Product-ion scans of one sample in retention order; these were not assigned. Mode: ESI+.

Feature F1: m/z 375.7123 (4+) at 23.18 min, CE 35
[
330.7620   15
335.3140   14
357.9200   4
362.3779   19
366.9362   100
396.7641   3
418.8531   4
428.8107   3
434.7211   49
440.8714   87
446.7801   93
]

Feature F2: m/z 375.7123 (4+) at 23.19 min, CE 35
[
330.8815   15
335.4377   14
354.9558   4
357.9250   4
362.4323   21
366.9373   88
418.8753   3
428.8524   6
434.8099   38
440.8188   79
446.8313   100
]

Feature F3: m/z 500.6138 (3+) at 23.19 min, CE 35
[
392.8350   25
400.7328   5
418.8112   39
428.8287   94
434.8268   15
440.8237   7
446.9091   4
454.9056   5
466.8789   6
472.9749   6
476.8182   11
482.8196   20
488.7881   100
660.7794   10
]

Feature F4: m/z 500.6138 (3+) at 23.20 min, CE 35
[
392.7455   27
400.8170   9
418.9709   43
428.8453   77
429.4840   6
434.8680   11
441.0152   6
446.6344   5
449.0462   5
454.7793   5
470.9268   6
482.8836   24
488.9643   100
651.7383   6
]

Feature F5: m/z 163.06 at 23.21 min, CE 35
[
97.0120   7
106.9487   4
114.8477   11
116.9117   91
126.8800   10
134.9111   32
142.0266   3
144.8567   100
]

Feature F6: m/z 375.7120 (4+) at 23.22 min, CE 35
[
331.0107   13
335.3350   10
357.9361   3
362.3708   18
366.9289   95
428.8893   7
434.8281   41
440.8371   82
446.8077   100
]

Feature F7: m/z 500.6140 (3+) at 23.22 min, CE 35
[
392.8044   26
418.8016   52
428.8216   82
434.7847   14
440.7732   7
446.8713   7
448.8521   6
454.8149   7
472.8485   6
476.9772   10
482.7582   24
488.8161   100
660.5094   6
669.6683   7
]

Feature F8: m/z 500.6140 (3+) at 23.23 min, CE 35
[
392.7015   16
393.3186   6
418.8324   51
428.8847   100
434.7757   11
440.8499   9
446.5724   5
454.9234   5
476.9571   10
483.0324   28
488.9151   96
642.7299   5
651.7451   6
660.8870   8
]

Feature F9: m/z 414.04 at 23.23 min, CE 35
[
265.9729   4
294.1114   7
324.1266   100
340.2539   4
341.2852   4
354.3315   7
365.9893   6
366.6634   4
378.0411   11
391.2686   6
395.4525   12
396.1702   39
404.7101   4
407.7662   14
]

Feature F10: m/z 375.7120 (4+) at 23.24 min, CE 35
[
330.9325   15
335.3846   17
354.8031   3
362.3700   10
366.9663   91
392.8806   4
418.7792   3
428.8696   5
434.8615   33
440.8563   70
446.9901   100
]

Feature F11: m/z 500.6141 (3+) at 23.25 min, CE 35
[
392.7627   21
396.7732   7
418.8528   41
428.9448   78
434.8484   13
440.7969   8
446.7289   5
470.9391   6
472.7899   7
476.9013   9
482.8428   28
488.8155   100
660.4764   6
669.4749   6
]

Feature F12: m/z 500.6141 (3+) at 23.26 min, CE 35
[
392.9345   25
418.8775   41
428.9045   68
435.0399   13
440.9760   10
446.7787   9
454.8917   7
472.7119   5
476.8144   7
482.8957   32
488.8606   100
651.7328   4
660.8118   7
669.4436   4
]

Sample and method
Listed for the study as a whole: food metagenome, blank sample
Acquired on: LTQ-FT (Thermo Fisher Scientific)
Run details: food: Lactic acid bacteria beverages; organism: food metagenome
Study: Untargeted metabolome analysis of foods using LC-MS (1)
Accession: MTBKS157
